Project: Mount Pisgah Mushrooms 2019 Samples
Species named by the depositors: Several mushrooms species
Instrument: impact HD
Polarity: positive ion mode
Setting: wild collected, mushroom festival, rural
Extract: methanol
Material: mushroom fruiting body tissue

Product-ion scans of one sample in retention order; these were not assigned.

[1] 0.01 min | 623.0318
peaks <- data.frame(masses = c(125.9691, 269.9240, 289.9325, 331.9445, 351.9519, 353.9471, 373.9546, 393.9637, 413.9706, 415.9649, 455.9834, 457.9800, 475.9903, 477.9853, 540.0051, 541.0076, 558.0143, 623.0323),
  heights = c(0.04, 0.04, 0.05, 0.08, 0.08, 0.05, 0.04, 0.20, 0.12, 0.12, 0.16, 0.05, 0.18, 0.35, 0.85, 0.09, 0.29, 1.00))

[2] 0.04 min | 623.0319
peaks <- data.frame(masses = c(289.9307, 329.9464, 331.9441, 333.9394, 351.9488, 353.9480, 393.9642, 395.9604, 413.9721, 415.9673, 455.9823, 457.9781, 475.9898, 477.9853, 540.0035, 541.0065, 558.0141, 623.0314),
  heights = c(0.07, 0.05, 0.08, 0.05, 0.06, 0.05, 0.21, 0.05, 0.10, 0.13, 0.18, 0.06, 0.19, 0.34, 0.83, 0.10, 0.26, 1.00))

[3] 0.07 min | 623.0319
peaks <- data.frame(masses = c(287.9353, 289.9308, 290.9149, 331.9430, 351.9500, 353.9478, 393.9641, 413.9712, 415.9644, 455.9822, 457.9795, 475.9885, 477.9861, 540.0043, 541.0084, 558.0162, 623.0321),
  heights = c(0.04, 0.05, 0.05, 0.10, 0.08, 0.04, 0.19, 0.16, 0.15, 0.18, 0.04, 0.21, 0.32, 0.93, 0.08, 0.29, 1.00))

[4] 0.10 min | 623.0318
peaks <- data.frame(masses = c(329.9474, 331.9451, 351.9507, 353.9458, 393.9645, 395.9628, 413.9707, 415.9669, 455.9843, 457.9792, 475.9896, 477.9865, 540.0035, 541.0082, 558.0142, 623.0308),
  heights = c(0.04, 0.09, 0.08, 0.04, 0.16, 0.04, 0.12, 0.12, 0.14, 0.06, 0.15, 0.30, 0.84, 0.08, 0.33, 1.00))

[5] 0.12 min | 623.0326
peaks <- data.frame(masses = c(269.9242, 289.9325, 290.9163, 291.9279, 331.9438, 351.9518, 393.9640, 413.9709, 415.9650, 455.9824, 457.9803, 475.9887, 477.9859, 540.0043, 541.0055, 558.0134, 559.0170, 623.0316),
  heights = c(0.05, 0.05, 0.04, 0.04, 0.13, 0.11, 0.19, 0.12, 0.11, 0.19, 0.07, 0.21, 0.38, 0.99, 0.12, 0.30, 0.05, 1.00))

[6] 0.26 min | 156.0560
peaks <- data.frame(masses = c(66.0060, 81.0172, 82.0244, 83.0324, 93.0178, 95.0346, 110.0464, 111.0481, 136.9117),
  heights = c(0.02, 0.13, 0.18, 0.40, 0.41, 0.06, 1.00, 0.06, 0.02))

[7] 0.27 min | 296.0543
peaks <- data.frame(masses = c(71.0432, 84.0551, 86.0694, 104.0814, 105.0855, 106.0861, 112.8711, 130.0626, 193.0898, 212.8340, 236.9768, 238.9773, 241.1071, 296.0532),
  heights = c(0.03, 0.01, 0.26, 1.00, 0.04, 0.01, 0.01, 0.01, 0.01, 0.05, 0.17, 0.02, 0.01, 0.07))

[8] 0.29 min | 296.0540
peaks <- data.frame(masses = c(72.0517, 84.0177, 86.0693, 98.0331, 104.0814, 105.0864, 127.0609, 130.0270, 147.0547, 148.0400, 150.0674, 193.0841, 210.1043, 236.9768, 241.1000, 259.1151, 260.1166, 296.0546),
  heights = c(0.02, 0.03, 0.22, 0.04, 1.00, 0.03, 0.03, 0.05, 0.03, 0.04, 0.02, 0.05, 0.02, 0.17, 0.06, 0.07, 0.03, 0.07))

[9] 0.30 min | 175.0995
peaks <- data.frame(masses = c(68.0209, 70.0359, 71.0194, 71.0379, 72.0512, 73.0348, 73.9942, 84.0539, 85.0459, 96.0175, 112.0595, 116.0466, 130.0734, 144.0791, 158.0709, 175.1005),
  heights = c(0.03, 1.00, 0.03, 0.06, 0.02, 0.02, 0.02, 0.11, 0.02, 0.02, 0.04, 0.13, 0.19, 0.02, 0.11, 0.04))

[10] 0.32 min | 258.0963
peaks <- data.frame(masses = c(71.0438, 86.0691, 87.0732, 98.9582, 104.0814, 105.0853, 124.9763, 125.9806, 142.9885, 166.0423, 184.0547, 185.0580, 258.0953),
  heights = c(0.02, 0.23, 0.01, 0.15, 0.69, 0.02, 1.00, 0.03, 0.02, 0.14, 0.55, 0.02, 0.05))

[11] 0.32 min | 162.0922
peaks <- data.frame(masses = c(84.0165, 85.0013, 86.0059, 87.0134, 98.0339, 99.0406, 102.0658, 103.0130, 103.0674, 104.0149, 114.0651, 116.0443, 162.0923),
  heights = c(0.12, 0.66, 0.06, 0.03, 0.11, 0.03, 1.00, 0.78, 0.05, 0.05, 0.03, 0.03, 0.99))

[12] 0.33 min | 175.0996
peaks <- data.frame(masses = c(70.0358, 71.0207, 71.0381, 84.0535, 98.0360, 99.0161, 99.0404, 112.0596, 116.0457, 128.0469, 130.0743, 158.0716, 175.0999),
  heights = c(1.00, 0.10, 0.06, 0.09, 0.04, 0.05, 0.07, 0.05, 0.14, 0.04, 0.14, 0.04, 0.09))

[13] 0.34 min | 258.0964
peaks <- data.frame(masses = c(71.0443, 84.0533, 86.0691, 98.9583, 104.0814, 105.0849, 124.9763, 125.9801, 130.0266, 142.9885, 153.0460, 166.0426, 184.0545, 185.0577, 195.0589, 195.0921, 213.0697, 258.0947),
  heights = c(0.03, 0.03, 0.26, 0.15, 0.60, 0.03, 1.00, 0.01, 0.03, 0.02, 0.01, 0.11, 0.48, 0.02, 0.02, 0.01, 0.02, 0.04))

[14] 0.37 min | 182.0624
peaks <- data.frame(masses = c(65.0087, 77.0104, 91.0275, 92.0311, 95.0228, 96.0265, 103.0287, 105.0192, 107.0241, 109.0398, 118.0408, 119.0252, 120.0292, 123.0204, 124.0236, 136.0532, 137.0565, 147.0221),
  heights = c(0.01, 0.09, 1.00, 0.06, 0.43, 0.02, 0.03, 0.06, 0.17, 0.03, 0.07, 0.55, 0.04, 0.40, 0.03, 0.49, 0.04, 0.05))

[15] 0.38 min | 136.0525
peaks <- data.frame(masses = c(65.0092, 66.9988, 77.0112, 82.0115, 91.0272, 91.9977, 92.0310, 94.0139, 105.0190, 107.0239, 108.0316, 109.0296, 110.0096, 116.0260, 117.0344, 119.0119, 119.9945, 120.0172),
  heights = c(0.08, 0.04, 0.11, 0.05, 1.00, 0.19, 0.11, 0.08, 0.06, 0.49, 0.04, 0.06, 0.21, 0.03, 0.04, 0.94, 0.03, 0.09))

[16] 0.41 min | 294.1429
peaks <- data.frame(masses = c(86.0689, 87.0039, 88.0125, 98.0704, 112.0139, 127.0155, 128.0836, 132.0783, 143.0353, 144.0794, 161.0480, 164.0873, 168.0815, 212.1111, 230.1231, 231.1267, 258.1196, 276.1305),
  heights = c(0.15, 0.07, 0.09, 0.06, 0.06, 0.09, 0.15, 0.11, 0.10, 0.08, 0.20, 0.06, 0.07, 0.30, 1.00, 0.14, 0.46, 0.23))

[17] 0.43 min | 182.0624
peaks <- data.frame(masses = c(77.0101, 91.0272, 92.0308, 95.0230, 96.0269, 103.0295, 105.0202, 107.0235, 108.0301, 109.0416, 118.0424, 119.0252, 120.0288, 123.0204, 136.0533, 137.0575, 147.0250, 148.0179),
  heights = c(0.14, 1.00, 0.06, 0.45, 0.04, 0.04, 0.13, 0.12, 0.04, 0.04, 0.08, 0.67, 0.06, 0.45, 0.53, 0.06, 0.06, 0.06))

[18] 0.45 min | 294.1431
peaks <- data.frame(masses = c(86.0686, 87.0039, 88.0129, 97.0015, 112.0144, 127.0156, 128.0839, 143.0360, 161.0488, 164.0880, 168.0835, 210.0952, 212.1122, 230.1231, 231.1251, 258.1193, 259.1237, 276.1317),
  heights = c(0.15, 0.07, 0.07, 0.07, 0.11, 0.05, 0.12, 0.15, 0.22, 0.09, 0.07, 0.10, 0.24, 1.00, 0.08, 0.41, 0.05, 0.20))

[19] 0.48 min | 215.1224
peaks <- data.frame(masses = c(70.0359, 72.0512, 84.9333, 85.0010, 98.9480, 116.0456, 117.0490, 121.0523, 122.0364, 130.9793, 135.0746, 138.0786, 149.0515, 152.0495, 153.0777, 170.9784),
  heights = c(0.34, 0.38, 0.05, 0.07, 0.04, 1.00, 0.04, 0.05, 0.04, 0.04, 0.05, 0.06, 0.04, 0.04, 0.05, 0.04))

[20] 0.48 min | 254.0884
peaks <- data.frame(masses = c(95.0218, 103.0300, 107.0232, 119.0256, 120.0308, 120.0560, 121.0428, 123.0195, 133.0289, 135.0458, 136.0507, 146.0369, 147.0210, 148.0550, 165.0329, 195.0970, 196.0958, 208.0781),
  heights = c(0.06, 0.07, 0.07, 0.26, 0.09, 0.13, 0.10, 0.31, 0.14, 0.47, 0.13, 0.09, 0.11, 1.00, 0.07, 0.09, 0.07, 0.35))

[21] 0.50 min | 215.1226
peaks <- data.frame(masses = c(70.0354, 72.0514, 80.0201, 82.0380, 85.0021, 92.0226, 94.0400, 106.0411, 110.0354, 116.0467, 121.0539, 122.0360, 122.0561, 138.0325, 138.0802, 156.0457, 168.0458, 182.0725),
  heights = c(0.38, 0.56, 0.06, 0.22, 0.06, 0.25, 0.14, 0.09, 0.19, 1.00, 0.07, 0.07, 0.08, 0.08, 0.10, 0.08, 0.07, 0.10))

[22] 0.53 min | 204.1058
peaks <- data.frame(masses = c(68.0194, 69.0418, 70.0350, 84.0168, 88.0127, 96.0197, 98.0701, 114.0301, 128.0466, 142.0294, 158.0973, 159.0981, 160.0989),
  heights = c(0.11, 0.12, 0.06, 0.10, 0.06, 0.06, 0.78, 0.31, 0.05, 0.16, 1.00, 0.06, 0.04))

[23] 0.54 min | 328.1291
peaks <- data.frame(masses = c(103.0285, 120.0567, 131.0255, 132.0576, 134.0742, 143.0365, 144.0596, 161.0479, 162.0707, 166.0662, 178.0672, 202.0689, 246.0983, 264.1095, 265.1122, 292.1050, 293.1093, 310.1173),
  heights = c(0.07, 1.00, 0.07, 0.69, 0.06, 0.09, 0.10, 0.15, 0.13, 0.38, 0.10, 0.08, 0.18, 0.75, 0.07, 0.43, 0.07, 0.27))

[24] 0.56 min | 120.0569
peaks <- data.frame(masses = c(65.0076, 77.0099, 78.0136, 80.0222, 91.0274, 92.0303, 93.0373, 95.0227, 96.0261, 102.0201, 103.0284, 104.0315, 105.0196, 106.0231, 117.0336, 118.0410, 120.0576),
  heights = c(0.03, 0.51, 0.09, 0.02, 0.36, 0.05, 0.02, 0.23, 0.02, 0.08, 1.00, 0.08, 0.36, 0.08, 0.02, 0.10, 0.19))

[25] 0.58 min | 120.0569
peaks <- data.frame(masses = c(77.0101, 78.0139, 81.0064, 91.0278, 92.0307, 93.0429, 95.0225, 96.0256, 102.0205, 103.0284, 104.0318, 105.0190, 106.0237, 117.0336, 118.0408, 120.0571),
  heights = c(0.84, 0.09, 0.04, 0.51, 0.07, 0.06, 0.23, 0.06, 0.17, 1.00, 0.26, 0.45, 0.07, 0.06, 0.10, 0.22))

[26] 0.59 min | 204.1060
peaks <- data.frame(masses = c(69.0412, 74.0316, 84.0172, 86.0676, 88.0124, 96.0201, 98.0452, 98.0702, 98.9492, 101.0738, 102.0297, 114.0294, 116.0456, 120.0564, 142.0254, 158.0542, 158.0968, 159.1008),
  heights = c(0.02, 0.02, 0.03, 0.01, 0.10, 0.01, 0.01, 0.27, 0.01, 0.01, 0.11, 0.02, 0.10, 0.01, 0.01, 0.01, 1.00, 0.09))

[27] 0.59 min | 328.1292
peaks <- data.frame(masses = c(87.0045, 91.0274, 112.0142, 120.0569, 132.0577, 143.0356, 144.0588, 161.0473, 162.0701, 166.0662, 178.0665, 198.0739, 244.0817, 246.0977, 264.1090, 265.1129, 292.1054, 310.1177),
  heights = c(0.10, 0.10, 0.11, 0.74, 0.73, 0.15, 0.14, 0.16, 0.16, 0.25, 0.14, 0.09, 0.16, 0.40, 1.00, 0.11, 0.71, 0.44))

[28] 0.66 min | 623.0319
peaks <- data.frame(masses = c(289.9309, 331.9431, 351.9531, 353.9466, 393.9640, 413.9696, 415.9661, 455.9815, 475.9909, 477.9849, 540.0037, 541.0078, 558.0149, 623.0311),
  heights = c(0.04, 0.08, 0.05, 0.05, 0.17, 0.12, 0.12, 0.14, 0.17, 0.26, 0.88, 0.12, 0.27, 1.00))

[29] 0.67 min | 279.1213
peaks <- data.frame(masses = c(81.0423, 82.0372, 95.0590, 96.0546, 107.0494, 128.0469, 129.0511, 134.0714, 136.0524, 160.0929, 162.0683, 177.1214, 188.0883, 189.0894, 198.0732, 205.1161, 233.1119, 234.1173),
  heights = c(0.03, 0.21, 0.04, 0.05, 0.04, 1.00, 0.04, 0.04, 0.04, 0.06, 0.04, 0.04, 0.15, 0.06, 0.04, 0.15, 0.37, 0.07))

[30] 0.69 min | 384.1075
peaks <- data.frame(masses = c(136.0393, 137.0408, 148.0400, 162.0570, 163.0583, 188.0383, 189.0412, 192.0338, 206.0516, 207.0528, 216.0363, 234.0474, 235.0486, 252.0584, 253.0603, 254.0577, 384.1056),
  heights = c(0.16, 0.02, 0.03, 0.22, 0.02, 0.15, 0.02, 0.16, 0.11, 0.02, 0.01, 0.15, 0.03, 1.00, 0.09, 0.01, 0.03))
